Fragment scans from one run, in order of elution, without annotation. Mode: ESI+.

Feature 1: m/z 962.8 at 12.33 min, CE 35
826.8 | 9999
848.8 | 311
868.7 | 330

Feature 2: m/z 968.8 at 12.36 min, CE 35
560.9 | 7856
674.9 | 384
696.3 | 1604
697.0 | 6020
832.2 | 5082
832.9 | 9999
853.9 | 660
854.9 | 1171
874.1 | 363
875.1 | 527
949.8 | 569
950.8 | 1476

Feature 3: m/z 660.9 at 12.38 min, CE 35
524.0 | 1537
525.0 | 2490
527.9 | 539
529.0 | 3017
545.1 | 469
545.9 | 4240
546.9 | 9408
556.4 | 466
563.5 | 563
564.8 | 817
566.3 | 1958
567.0 | 5273
583.9 | 458
598.2 | 1368
616.4 | 2309
623.8 | 529
625.0 | 1091
640.3 | 1605
642.0 | 3791
642.9 | 9999
643.9 | 830
661.1 | 720

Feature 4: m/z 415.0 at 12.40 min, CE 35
301.0 | 688
327.1 | 9999
344.8 | 1039
396.9 | 470
399.1 | 347

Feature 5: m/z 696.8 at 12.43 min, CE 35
560.9 | 9999
582.9 | 301

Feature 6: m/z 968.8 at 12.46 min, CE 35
560.9 | 7743
696.9 | 4206
718.7 | 390
832.1 | 1915
832.8 | 9999
853.7 | 421
854.7 | 810
950.0 | 884
950.9 | 328

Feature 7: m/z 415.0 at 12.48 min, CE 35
300.9 | 779
321.0 | 330
327.0 | 9999
344.5 | 778
345.1 | 373
396.9 | 587
399.2 | 469

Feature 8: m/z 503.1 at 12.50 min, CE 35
221.2 | 370
265.0 | 363
281.0 | 9999
298.8 | 595
341.2 | 1063
388.9 | 444
409.1 | 609
415.2 | 2566
484.8 | 1571

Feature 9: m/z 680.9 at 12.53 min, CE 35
430.9 | 311
544.3 | 1067
545.0 | 9999
565.9 | 1081
567.0 | 2204
584.0 | 439
584.9 | 394
585.9 | 325
586.9 | 3559
604.4 | 332
605.1 | 383
660.1 | 331
662.1 | 606
663.0 | 2447
681.0 | 489

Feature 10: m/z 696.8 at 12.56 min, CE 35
560.8 | 9999
582.9 | 328

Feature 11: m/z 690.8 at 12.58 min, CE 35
554.0 | 306
555.0 | 2468
572.0 | 635
575.8 | 1135
577.0 | 913
596.8 | 9999
614.7 | 1138
670.7 | 310
671.9 | 1084
672.9 | 1528
690.8 | 651

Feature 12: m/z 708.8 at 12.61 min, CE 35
500.1 | 520
501.2 | 637
551.3 | 692
572.3 | 1265
573.1 | 9999
577.0 | 1194
593.0 | 753
594.0 | 5556
595.0 | 5449
610.5 | 590
612.9 | 579
613.9 | 2978
614.9 | 7402
632.5 | 1625
672.9 | 1666
676.8 | 1443
689.3 | 849
690.1 | 2348
690.8 | 5512
691.6 | 984
696.9 | 731
708.8 | 1041

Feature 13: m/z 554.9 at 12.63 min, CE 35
366.8 | 394
418.0 | 614
419.0 | 1817
439.9 | 1222
441.1 | 2320
460.9 | 9999
477.7 | 1343
479.0 | 1857
482.4 | 415
509.1 | 311
513.2 | 325
519.0 | 428
535.8 | 2296
536.8 | 3523
537.7 | 835
555.0 | 621

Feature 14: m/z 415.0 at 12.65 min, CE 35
301.0 | 1031
327.0 | 9999
344.8 | 1297
396.9 | 635
399.2 | 534

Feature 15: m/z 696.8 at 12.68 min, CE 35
560.9 | 9999

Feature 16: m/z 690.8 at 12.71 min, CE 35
553.8 | 698
555.1 | 3032
571.9 | 569
572.8 | 632
575.8 | 1432
576.9 | 1483
593.4 | 307
594.9 | 378
596.3 | 1887
597.0 | 9999
614.5 | 994
672.1 | 1213
673.0 | 2102

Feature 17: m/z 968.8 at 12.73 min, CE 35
561.0 | 6523
696.8 | 6274
832.0 | 1800
832.8 | 9999
853.8 | 1255
854.9 | 1197
872.4 | 313
874.8 | 777
949.8 | 973
950.9 | 801

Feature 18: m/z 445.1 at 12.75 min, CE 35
309.1 | 481
331.0 | 666
341.1 | 1737
351.0 | 1040
427.0 | 6655
429.1 | 9999
444.9 | 832

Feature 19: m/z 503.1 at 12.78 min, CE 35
158.9 | 403
221.2 | 1043
265.0 | 566
281.1 | 9999
298.4 | 763
299.1 | 440
341.0 | 1104
366.8 | 361
408.9 | 854
415.0 | 2561
467.0 | 348
484.9 | 2152
485.9 | 335
502.8 | 386

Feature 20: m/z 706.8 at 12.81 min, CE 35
459.1 | 805
499.2 | 743
514.7 | 434
555.1 | 430
571.9 | 2301
573.0 | 9999
589.6 | 579
593.0 | 1302
594.0 | 5981
595.0 | 7270
612.5 | 576
614.1 | 2168
615.0 | 5156
630.3 | 456
632.7 | 720
662.9 | 658
664.7 | 442
672.9 | 3474
680.1 | 585
689.8 | 1999
690.9 | 6703
691.8 | 940

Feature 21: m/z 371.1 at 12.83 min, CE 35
353.1 | 794
355.2 | 9999

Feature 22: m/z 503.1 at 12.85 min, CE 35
221.2 | 663
281.1 | 9999
298.7 | 969
341.1 | 1468
389.0 | 319
409.0 | 1001
415.0 | 2636
466.9 | 454
484.8 | 1982

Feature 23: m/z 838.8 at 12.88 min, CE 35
431.0 | 9999
545.0 | 1555
566.2 | 2020
567.0 | 3376
582.7 | 556
701.2 | 958
702.1 | 2878
702.9 | 8568
722.9 | 931
724.3 | 5493
725.0 | 7265
741.4 | 834
742.8 | 1040
743.9 | 1826
744.8 | 2230
753.8 | 728
793.0 | 1160
802.9 | 2427
810.3 | 731
819.8 | 1681
820.7 | 8876
838.7 | 1606

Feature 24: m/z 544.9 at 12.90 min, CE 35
159.0 | 3100
409.1 | 322
430.9 | 9999
451.0 | 2035
468.4 | 530
525.5 | 461
526.3 | 1431
527.1 | 3296
528.0 | 301
544.8 | 604

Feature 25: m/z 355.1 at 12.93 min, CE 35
267.1 | 9999
284.9 | 1760
339.0 | 402

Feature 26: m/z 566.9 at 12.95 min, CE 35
430.9 | 9999
452.1 | 380
452.9 | 1841
472.9 | 792
548.1 | 543
549.0 | 2383
566.8 | 388

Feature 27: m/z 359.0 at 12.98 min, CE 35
268.1 | 507
269.0 | 1682
270.0 | 2903
271.0 | 912
287.1 | 519
288.1 | 374
327.0 | 1111
341.0 | 9999
342.9 | 421
358.8 | 485

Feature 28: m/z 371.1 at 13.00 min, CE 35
147.0 | 439
282.0 | 424
283.0 | 402
353.0 | 1099
354.5 | 1022
355.2 | 9999

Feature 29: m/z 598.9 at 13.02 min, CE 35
440.8 | 748
462.9 | 4809
465.7 | 774
467.0 | 592
483.9 | 6279
484.9 | 6884
502.3 | 2785
503.2 | 868
504.0 | 2651
505.0 | 5605
531.9 | 546
540.9 | 1001
541.9 | 765
553.0 | 579
562.8 | 1622
565.1 | 612
576.3 | 702
579.0 | 1544
580.1 | 2524
580.9 | 9999
581.8 | 4199
598.7 | 2121

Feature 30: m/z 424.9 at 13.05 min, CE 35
158.9 | 9999
330.8 | 1741
348.6 | 438
405.9 | 706
407.0 | 1316

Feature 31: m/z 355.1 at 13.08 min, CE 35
267.0 | 9999
284.9 | 1676
339.1 | 359

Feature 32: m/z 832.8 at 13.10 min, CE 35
424.9 | 787
431.0 | 527
560.9 | 1407
696.8 | 9999
718.8 | 702
738.9 | 1423
814.0 | 397

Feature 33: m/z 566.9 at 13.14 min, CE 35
430.9 | 9999
452.0 | 455
452.9 | 1640
471.0 | 362
472.8 | 917
547.9 | 364
549.0 | 1844
566.8 | 308

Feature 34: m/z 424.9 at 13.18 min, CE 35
159.0 | 9999
330.9 | 1428
406.1 | 711
407.0 | 1099

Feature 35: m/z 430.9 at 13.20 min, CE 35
159.0 | 9999
208.9 | 430
211.1 | 309
294.8 | 1970
317.0 | 566
319.0 | 762
321.1 | 1337
337.0 | 1760
341.0 | 2812
342.1 | 8363
343.1 | 4602
358.5 | 383
359.3 | 803
359.9 | 460
360.8 | 322
411.9 | 396
412.9 | 1212

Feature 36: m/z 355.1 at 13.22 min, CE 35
267.0 | 9999
285.1 | 1379
339.1 | 420

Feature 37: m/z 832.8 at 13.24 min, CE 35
424.9 | 817
430.9 | 529
561.0 | 1274
696.8 | 9999
718.9 | 547
739.0 | 1335
813.9 | 361
814.9 | 357

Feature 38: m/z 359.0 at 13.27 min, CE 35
268.0 | 604
269.0 | 1465
270.0 | 2636
271.0 | 917
288.0 | 374
327.0 | 1271
341.0 | 9999
342.1 | 392
358.9 | 494

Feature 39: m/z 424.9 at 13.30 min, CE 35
158.9 | 9999
330.9 | 1473
406.0 | 593
406.9 | 1111

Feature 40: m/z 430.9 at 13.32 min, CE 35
159.1 | 9999
209.0 | 438
295.0 | 1654
316.5 | 356
317.1 | 492
319.0 | 853
320.3 | 353
321.0 | 1423
336.9 | 1709
341.1 | 2473
342.1 | 7675
343.0 | 4846
358.8 | 582
359.7 | 806
360.8 | 440
411.8 | 478
413.0 | 1138

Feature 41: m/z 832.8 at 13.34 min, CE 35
424.9 | 723
430.9 | 492
560.9 | 1427
696.2 | 1393
696.8 | 9999
718.0 | 424
719.0 | 920
738.8 | 1852
813.7 | 303
814.6 | 487

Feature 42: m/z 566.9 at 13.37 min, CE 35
430.8 | 9999
451.8 | 486
452.9 | 2334
471.0 | 308
472.9 | 1017
548.2 | 752
548.9 | 2289
566.9 | 507

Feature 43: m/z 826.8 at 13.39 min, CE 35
544.9 | 468
689.7 | 1144
690.9 | 9999
707.6 | 696
708.6 | 788
711.8 | 726
712.8 | 1131
732.9 | 1433
807.8 | 526
808.8 | 715

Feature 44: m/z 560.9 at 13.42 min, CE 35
159.0 | 6225
373.0 | 488
423.9 | 1517
424.9 | 7031
429.4 | 425
445.9 | 1628
447.0 | 3381
464.8 | 801
466.0 | 1373
466.9 | 9999
484.7 | 610
503.6 | 431
520.0 | 582
525.3 | 1111
529.0 | 381
542.0 | 5844
542.9 | 7045
543.6 | 638
547.0 | 392
551.4 | 1665
559.0 | 410
561.0 | 899

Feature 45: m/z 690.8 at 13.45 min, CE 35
425.2 | 309
502.9 | 416
554.0 | 840
555.0 | 2167
571.8 | 623
572.7 | 529
575.8 | 1969
576.8 | 1471
593.8 | 799
594.8 | 544
596.9 | 9999
613.9 | 577
614.9 | 489
654.1 | 367
655.1 | 405
672.1 | 2120
672.9 | 3869
674.0 | 312
681.4 | 560
691.0 | 485

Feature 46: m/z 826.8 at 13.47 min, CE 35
545.0 | 509
561.0 | 490
689.8 | 1517
690.9 | 9999
707.9 | 518
708.5 | 502
712.0 | 861
712.9 | 1100
732.8 | 1424
807.9 | 489
808.8 | 820

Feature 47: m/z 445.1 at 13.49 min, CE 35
309.0 | 466
331.0 | 980
341.1 | 2456
350.9 | 972
387.3 | 638
387.9 | 798
426.9 | 5512
428.0 | 547
429.2 | 9999
435.9 | 533
444.8 | 1050

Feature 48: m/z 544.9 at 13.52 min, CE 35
159.0 | 2495
408.1 | 306
409.0 | 787
429.9 | 668
431.0 | 9999
450.1 | 529
450.9 | 1909
468.9 | 309
487.6 | 361
488.3 | 404
498.8 | 306
525.0 | 363
526.1 | 1943
527.0 | 3435
535.1 | 608
545.2 | 331

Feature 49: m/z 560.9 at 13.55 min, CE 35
159.0 | 6420
424.0 | 1065
425.0 | 8564
432.2 | 553
442.0 | 390
445.4 | 532
446.1 | 2357
447.1 | 5829
465.0 | 609
466.3 | 1764
467.0 | 9999
484.6 | 675
503.4 | 949
507.7 | 475
536.5 | 419
541.7 | 4714
543.0 | 8559
543.9 | 379
550.5 | 537
551.6 | 743
552.8 | 470
560.8 | 1204

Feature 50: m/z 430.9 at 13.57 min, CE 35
158.9 | 9999
208.9 | 576
295.0 | 1745
317.0 | 851
319.1 | 980
321.0 | 1595
337.1 | 1540
341.0 | 3540
342.1 | 8944
343.1 | 4973
358.3 | 622
359.6 | 1612
360.8 | 337
412.0 | 428
412.9 | 1307
430.8 | 373

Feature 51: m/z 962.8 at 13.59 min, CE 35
826.3 | 1066
826.9 | 9999
848.2 | 308
849.0 | 455
868.9 | 453
944.8 | 341

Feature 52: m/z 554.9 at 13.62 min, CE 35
418.6 | 1534
424.8 | 424
440.1 | 817
441.1 | 2925
457.9 | 482
459.8 | 674
460.9 | 9999
475.6 | 370
477.1 | 471
477.9 | 1865
478.8 | 1089
497.7 | 948
500.9 | 393
509.3 | 530
512.7 | 608
523.7 | 381
527.9 | 435
536.2 | 4196
537.0 | 3701
537.8 | 1198
542.2 | 328
555.0 | 925

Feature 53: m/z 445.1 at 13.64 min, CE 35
331.0 | 553
341.2 | 2120
350.9 | 337
387.3 | 1354
387.9 | 377
422.9 | 384
426.9 | 4902
429.1 | 9999
436.1 | 522

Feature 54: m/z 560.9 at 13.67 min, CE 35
159.0 | 5995
362.4 | 790
424.2 | 1478
425.0 | 8036
445.3 | 670
446.1 | 3000
446.9 | 5541
466.0 | 1704
467.0 | 9999
484.0 | 453
485.0 | 773
512.3 | 498
518.7 | 511
520.0 | 550
528.9 | 576
538.5 | 557
541.1 | 535
541.9 | 4924
542.9 | 7948
548.2 | 482
551.1 | 1116
551.9 | 559

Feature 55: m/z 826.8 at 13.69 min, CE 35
561.0 | 572
689.7 | 1258
690.9 | 9999
707.4 | 370
708.3 | 1199
711.9 | 875
712.9 | 1081
729.7 | 455
732.8 | 1235
802.1 | 460
807.6 | 377
808.7 | 944
811.0 | 605

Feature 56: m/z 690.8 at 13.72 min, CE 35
553.8 | 549
555.0 | 3152
571.6 | 554
572.5 | 384
575.8 | 1511
576.8 | 2827
597.0 | 9999
613.1 | 306
614.1 | 770
618.8 | 583
647.4 | 483
671.8 | 1586
672.8 | 4038
673.8 | 452

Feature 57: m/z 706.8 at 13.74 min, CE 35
436.9 | 710
572.0 | 1269
573.0 | 9999
593.5 | 1114
594.1 | 5624
595.0 | 6840
612.8 | 1304
613.9 | 1149
614.8 | 5688
632.3 | 1490
651.1 | 1485
670.5 | 1084
672.0 | 991
672.8 | 1755
676.9 | 995
688.7 | 788
689.7 | 2378
690.9 | 6186
691.9 | 1053
697.5 | 906
699.4 | 1878
700.1 | 668

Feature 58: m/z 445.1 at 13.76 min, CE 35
309.0 | 581
331.0 | 739
341.1 | 2076
351.1 | 785
387.3 | 2771
423.1 | 312
426.9 | 4575
427.8 | 316
429.1 | 9999
430.0 | 361
435.5 | 433

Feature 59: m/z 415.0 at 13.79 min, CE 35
300.9 | 986
320.9 | 488
327.0 | 9999
344.7 | 1385
396.3 | 306
397.0 | 763
399.1 | 474

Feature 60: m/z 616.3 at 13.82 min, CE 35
259.1 | 371
276.1 | 329
311.2 | 431
373.1 | 1694
379.3 | 326
390.2 | 9999
397.5 | 323
424.3 | 1172
442.3 | 1111
479.9 | 674
501.9 | 1171
522.0 | 576
523.0 | 350
554.4 | 541
563.4 | 326
564.3 | 364
565.2 | 366
572.4 | 1133
597.8 | 1711
598.5 | 2558
599.5 | 1215
604.3 | 472

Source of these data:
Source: Homo sapiens
Mass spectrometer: Thermo LTQ XL
Material: sweat
Treatment: exercise on treadmill
Fraction: gel slice J
Method: gel loaded with 2ug_Protein
Sample: chromatography: Reversed phase; Easy-Spray PepMap 50µm x 150µm, 100Å, 2µm
Title: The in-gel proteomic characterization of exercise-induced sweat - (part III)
